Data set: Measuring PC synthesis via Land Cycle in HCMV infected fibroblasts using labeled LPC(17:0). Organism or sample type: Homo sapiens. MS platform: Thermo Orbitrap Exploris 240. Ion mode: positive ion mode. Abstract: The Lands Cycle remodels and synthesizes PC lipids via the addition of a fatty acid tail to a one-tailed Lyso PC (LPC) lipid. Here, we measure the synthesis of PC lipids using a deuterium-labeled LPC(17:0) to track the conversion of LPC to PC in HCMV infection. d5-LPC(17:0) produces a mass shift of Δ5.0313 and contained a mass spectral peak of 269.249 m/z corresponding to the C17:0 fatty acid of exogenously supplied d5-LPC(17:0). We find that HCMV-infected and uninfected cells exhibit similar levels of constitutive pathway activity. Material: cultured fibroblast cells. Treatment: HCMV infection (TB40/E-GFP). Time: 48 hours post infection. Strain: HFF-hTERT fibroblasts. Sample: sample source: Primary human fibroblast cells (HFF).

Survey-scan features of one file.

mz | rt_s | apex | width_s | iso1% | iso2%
350.983 | 24 | 8.4e4 | 4 | - | -
513.843 | 24 | 6.5e4 | 3 | - | -
513.843 | 52 | 2.0e5 | 4 | - | -
513.843 | 68 | 5.3e4 | 4 | - | -
1068.216 | 85 | 8.5e4 | 3 | - | -
716.470 | 85 | 7.9e4 | 4 | - | -
718.467 | 85 | 7.4e4 | 4 | - | -
600.553 | 85 | 6.3e4 | 3 | - | -
540.597 | 85 | 5.5e4 | 3 | - | -
366.721 | 85 | 5.3e4 | 3 | - | -
660.508 | 85 | 5.2e4 | 3 | - | -
658.511 | 86 | 7.0e4 | 4 | - | -
1066.219 | 86 | 5.4e4 | 3 | - | -
764.619 | 87 | 2.1e5 | 15 | - | -
254.824 | 87 | 1.2e5 | 16 | - | -
748.716 | 87 | 7.2e4 | 9 | - | -
788.433 | 87 | 1.5e5 | 17 | - | -
955.357 | 87 | 9.8e4 | 12 | 40 | -
949.403 | 87 | 7.1e4 | 9 | - | -
1061.844 | 87 | 5.5e4 | 4 | - | -
784.440 | 88 | 6.6e5 | 19 | 15 | -
780.445 | 88 | 6.3e5 | 27 | - | -
779.484 | 88 | 4.1e5 | 24 | - | -
840.401 | 88 | 3.1e5 | 15 | - | -
765.579 | 88 | 3.0e5 | 20 | - | -
550.608 | 88 | 2.3e5 | 25 | - | -
755.669 | 88 | 2.1e5 | 9 | - | -
954.322 | 88 | 2.1e5 | 21 | - | -
546.614 | 88 | 2.0e5 | 31 | - | -
1290.241 | 88 | 1.8e5 | 13 | - | -
1275.374 | 88 | 1.1e5 | 12 | - | -
776.451 | 88 | 1.0e5 | 20 | - | -
750.713 | 88 | 1.0e5 | 15 | - | -
494.646 | 88 | 9.4e4 | 7 | - | -
1274.338 | 88 | 8.1e4 | 20 | - | -
949.884 | 88 | 6.8e4 | 7 | - | -
667.524 | 88 | 6.6e4 | 9 | - | -
1270.418 | 88 | 6.1e4 | 12 | - | -
893.404 | 88 | 6.1e4 | 8 | - | -
778.483 | 88 | 6.0e4 | 8 | - | -
772.532 | 89 | 3.8e5 | 20 | - | -
774.529 | 89 | 3.3e5 | 20 | - | -
767.576 | 89 | 3.2e5 | 22 | - | -
1306.066 | 89 | 3.1e5 | 23 | - | -
490.652 | 89 | 2.5e5 | 28 | - | -
760.625 | 89 | 2.0e5 | 13 | - | -
757.666 | 89 | 2.0e5 | 13 | - | -
1286.245 | 89 | 1.8e5 | 13 | - | -
1314.055 | 89 | 1.6e5 | 23 | - | -
256.821 | 89 | 1.6e5 | 31 | - | -
763.582 | 89 | 1.6e5 | 15 | - | -
1012.280 | 89 | 1.4e5 | 12 | - | -
726.481 | 89 | 1.3e5 | 15 | - | -
953.360 | 89 | 1.1e5 | 13 | - | -
1020.268 | 89 | 1.1e5 | 18 | - | -
946.407 | 89 | 1.0e5 | 12 | - | -
1136.185 | 89 | 8.6e4 | 13 | - | -
951.363 | 89 | 8.5e4 | 9 | - | -
1316.052 | 89 | 8.0e4 | 22 | - | -
950.882 | 89 | 7.5e4 | 15 | - | -
779.451 | 89 | 7.5e4 | 4 | - | -
376.732 | 89 | 7.2e4 | 33 | - | -
1068.798 | 89 | 6.4e4 | 6 | - | -
1269.383 | 89 | 5.5e4 | 11 | - | -
1092.294 | 89 | 5.4e4 | 7 | - | -
1312.058 | 89 | 2.8e5 | 14 | - | -
548.611 | 89 | 2.6e5 | 21 | - | -
900.357 | 89 | 2.6e5 | 20 | - | -
1293.197 | 89 | 2.3e5 | 11 | - | -
773.493 | 89 | 2.2e5 | 20 | - | -
962.310 | 89 | 1.6e5 | 17 | - | -
434.691 | 89 | 1.5e5 | 14 | - | -
1281.290 | 89 | 1.5e5 | 14 | - | -
1297.194 | 89 | 1.5e5 | 15 | - | -
836.407 | 89 | 1.3e5 | 14 | - | -
752.710 | 89 | 1.3e5 | 9 | - | -
812.420 | 89 | 1.2e5 | 11 | - | -
1282.326 | 89 | 1.2e5 | 8 | - | -
778.523 | 89 | 1.2e5 | 15 | - | -
846.392 | 89 | 1.1e5 | 13 | - | -
783.477 | 89 | 1.0e5 | 16 | - | -
946.925 | 89 | 8.7e4 | 9 | - | -
950.401 | 89 | 7.7e4 | 9 | - | -
1299.632 | 89 | 7.4e4 | 5 | - | -
778.966 | 89 | 7.3e4 | 13 | - | -
1078.227 | 89 | 7.1e4 | 12 | - | -
1423.982 | 89 | 6.9e4 | 7 | 76 | 91
1062.843 | 89 | 6.8e4 | 6 | 87 | -
1059.366 | 89 | 6.7e4 | 6 | - | -
945.927 | 89 | 6.7e4 | 6 | - | -
776.008 | 89 | 5.6e4 | 8 | - | -
1277.372 | 89 | 5.5e4 | 11 | - | -
771.496 | 89 | 5.4e4 | 13 | - | -
856.992 | 89 | 5.3e4 | 5 | - | -
1266.424 | 89 | 5.3e4 | 8 | - | -
728.478 | 89 | 5.3e4 | 5 | - | -
957.834 | 89 | 5.2e4 | 6 | - | -
436.688 | 89 | 5.2e4 | 12 | - | -
777.487 | 90 | 5.1e5 | 21 | - | -
770.535 | 90 | 3.5e5 | 20 | - | -
